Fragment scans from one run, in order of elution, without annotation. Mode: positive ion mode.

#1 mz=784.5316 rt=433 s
49.910,103
120.062,127
122.096,1000
122.130,108
123.093,384
124.086,418
339.775,112
399.211,103
403.314,100
429.347,105
452.299,144
495.286,110
496.285,100
552.333,130
685.426,149
780.490,103
781.569,120
782.485,105

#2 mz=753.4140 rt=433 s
94.069,184
199.075,137
317.207,147
367.257,137
384.852,130
439.894,134
495.269,134
513.334,144
551.328,171
604.198,134
663.471,130
685.436,1000
686.411,284
686.448,338
704.479,141
749.503,181
749.511,214
751.486,281

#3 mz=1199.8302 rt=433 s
308.896,97
395.181,135
409.263,111
422.139,109
442.980,153
481.908,97
516.084,100
531.301,95
533.414,97
537.393,1000
537.463,102
538.396,673
547.670,97
565.428,135
653.084,118
685.183,95
685.432,448
686.442,422

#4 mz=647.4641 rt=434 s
188.945,146
216.919,130
233.174,126
333.276,150
364.724,143
387.895,143
388.197,159
391.207,179
487.358,133
533.326,166
556.265,159
561.395,246
565.461,150
581.312,136
621.427,143
623.438,150
645.399,173
647.461,1000

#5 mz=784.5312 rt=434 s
89.864,158
107.105,125
108.073,130
121.839,128
122.097,1000
123.093,288
124.090,173
129.990,112
147.113,128
275.041,115
369.900,128
371.230,117
439.203,135
451.753,138
495.263,184
497.277,117
670.363,117
781.051,166

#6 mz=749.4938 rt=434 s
219.179,311
290.156,364
320.862,371
323.226,402
333.796,303
367.208,318
389.944,326
439.200,326
470.744,333
513.758,348
607.395,333
685.444,864
686.439,409
705.487,333
737.466,364
745.993,356
746.509,348
749.488,1000

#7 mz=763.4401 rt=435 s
102.091,239
129.988,206
141.092,226
172.113,165
216.916,177
235.197,177
278.873,226
368.344,218
439.203,165
489.315,214
612.706,169
631.350,173
632.401,189
685.430,1000
686.435,498
686.501,300
740.328,169
760.161,243

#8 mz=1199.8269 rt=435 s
140.082,77
255.077,101
350.922,56
369.208,59
416.088,62
451.863,58
473.772,61
482.821,71
537.392,1000
537.471,64
538.396,365
539.395,107
540.317,77
541.284,80
593.589,88
664.275,59
685.433,346
686.431,218

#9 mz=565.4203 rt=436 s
158.191,247
160.125,418
172.116,205
184.897,315
226.955,171
282.297,274
321.186,240
336.726,308
340.156,274
445.783,212
493.286,205
544.317,253
562.364,438
562.405,288
562.874,1000
563.374,794
565.413,877
565.426,500

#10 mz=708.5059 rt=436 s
265.961,195
284.932,216
308.106,199
364.211,208
383.138,365
438.292,229
439.208,428
440.206,525
461.197,208
495.266,1000
496.280,390
551.324,513
552.338,449
607.385,483
663.448,242
687.429,280
705.480,551
706.469,559

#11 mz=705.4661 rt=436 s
118.090,183
151.076,221
159.969,200
259.069,213
275.847,175
327.131,192
334.938,200
439.201,283
491.334,221
495.267,1000
497.676,179
546.985,183
551.326,637
552.308,175
569.410,217
607.385,404
608.854,179
664.449,179

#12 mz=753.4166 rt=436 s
170.106,161
242.161,158
324.817,155
334.884,148
346.783,161
383.135,158
387.225,168
413.826,158
419.326,164
419.750,151
439.204,171
440.215,158
495.281,178
685.432,1000
686.440,319
711.370,207
732.987,237
751.497,174

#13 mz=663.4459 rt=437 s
251.047,105
307.111,136
308.108,37
327.077,379
328.082,168
383.141,720
384.143,234
439.204,1000
440.209,349
441.205,57
495.264,872
496.269,287
497.273,69
551.328,277
552.334,146
607.383,119
608.390,45
661.450,125

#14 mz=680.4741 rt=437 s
327.074,257
383.140,421
384.139,146
439.204,599
440.209,342
447.301,106
495.262,1000
496.271,520
497.272,225
551.330,938
552.335,240
553.327,94
607.390,510
608.390,379
663.451,173
664.454,170
665.457,110
678.450,134

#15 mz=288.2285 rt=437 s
106.067,59
111.933,77
161.129,63
171.116,59
174.092,58
188.107,64
193.116,61
216.128,61
227.061,59
230.155,130
231.155,59
244.179,67
245.177,68
258.184,224
272.201,612
273.205,281
274.211,73
288.232,1000

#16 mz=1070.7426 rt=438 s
75.892,111
220.175,120
221.172,203
236.155,158
250.178,378
251.181,162
266.171,150
272.239,115
301.138,107
359.324,122
363.310,117
403.274,143
413.243,113
485.901,122
537.383,113
685.435,1000
686.438,585
687.445,222

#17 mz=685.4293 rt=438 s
439.200,5
496.265,6
685.436,1000

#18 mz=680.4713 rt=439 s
251.045,99
252.063,75
383.140,318
384.138,158
439.200,588
440.208,139
441.220,97
495.263,1000
496.264,344
551.327,534
552.330,152
553.307,80
607.389,477
608.401,166
609.393,80
663.434,99
664.459,88
665.463,81

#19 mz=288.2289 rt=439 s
95.886,187
109.112,192
110.096,219
157.891,297
167.077,187
176.105,224
185.113,205
186.127,215
197.844,365
212.115,187
214.126,187
219.893,283
256.171,361
258.184,370
263.143,187
272.200,913
273.197,324
288.233,1000

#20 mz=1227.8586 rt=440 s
284.089,62
284.817,80
301.010,70
489.795,72
544.080,75
555.321,63
564.004,69
565.426,1000
566.341,68
566.424,559
567.420,210
568.415,103
569.431,68
685.428,567
686.436,148
687.443,138
852.953,70
1063.369,70

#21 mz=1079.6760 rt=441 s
241.932,242
287.170,242
360.150,237
378.215,203
412.155,208
412.328,208
413.260,246
413.813,237
417.242,1000
418.307,208
420.283,232
421.212,396
537.385,217
553.835,271
663.456,237
685.438,797
686.425,459
687.446,217

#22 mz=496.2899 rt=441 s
98.986,183
107.082,110
119.076,110
190.862,140
195.098,128
226.946,116
260.118,165
267.924,113
307.781,119
308.141,131
318.122,122
353.215,125
363.888,134
404.289,110
463.255,186
485.325,128
493.321,159
496.291,1000

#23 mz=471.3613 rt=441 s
95.118,86
162.136,76
174.087,111
191.873,86
250.018,71
250.064,601
251.067,105
265.153,78
268.169,69
287.194,69
306.126,349
307.125,135
359.305,116
362.185,197
363.185,92
365.450,73
418.250,101
471.365,1000

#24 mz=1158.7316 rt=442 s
145.869,58
396.939,55
431.960,51
494.504,55
496.295,1000
497.068,50
497.297,385
498.301,66
498.907,53
592.784,55
607.408,59
609.762,51
664.451,51
685.438,979
686.434,554
687.451,139
688.434,66
819.788,64

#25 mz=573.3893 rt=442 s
99.079,120
207.213,84
248.944,104
272.163,148
286.072,97
313.041,92
347.786,94
351.220,109
394.152,99
394.251,109
463.161,102
503.143,109
519.223,171
520.206,135
535.234,201
535.529,86
571.396,140
573.391,1000

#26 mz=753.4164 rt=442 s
90.079,104
94.062,200
94.067,106
94.073,146
191.030,120
325.046,118
413.283,106
419.739,122
495.262,104
567.151,122
608.264,106
608.348,115
685.433,1000
686.434,548
691.908,115
693.459,118
709.380,162
710.371,153

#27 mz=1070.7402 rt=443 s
138.054,32
178.118,92
206.152,59
216.922,32
221.172,107
222.178,60
236.160,46
250.178,194
253.177,36
266.169,50
304.212,36
363.307,48
411.327,32
629.794,34
685.433,1000
686.437,427
687.442,115
726.467,40

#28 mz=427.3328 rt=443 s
57.953,187
124.121,217
138.093,182
144.888,212
145.118,313
172.037,197
197.105,247
244.103,222
249.041,263
273.152,242
300.861,162
372.169,177
393.721,146
404.229,162
407.167,207
408.256,136
409.327,187
427.335,1000

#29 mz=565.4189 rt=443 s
105.091,271
122.094,353
138.124,323
193.115,361
219.170,346
276.942,301
361.356,429
369.226,293
371.156,443
423.177,459
450.775,391
481.321,278
490.266,383
493.413,316
508.945,316
524.399,391
544.529,271
563.369,1000

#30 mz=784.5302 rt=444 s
78.092,44
93.063,54
107.073,174
122.097,1000
123.092,154
124.062,50
124.085,166
164.118,49
440.199,73
452.303,82
452.801,71
495.266,51
551.324,71
552.372,55
607.394,64
608.389,57
685.430,105
728.498,54

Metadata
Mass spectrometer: maXis
Dose: 10 µM
Run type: standard
Extract: methanol
Study: NIH Pharmacologically Active Library
MassIVE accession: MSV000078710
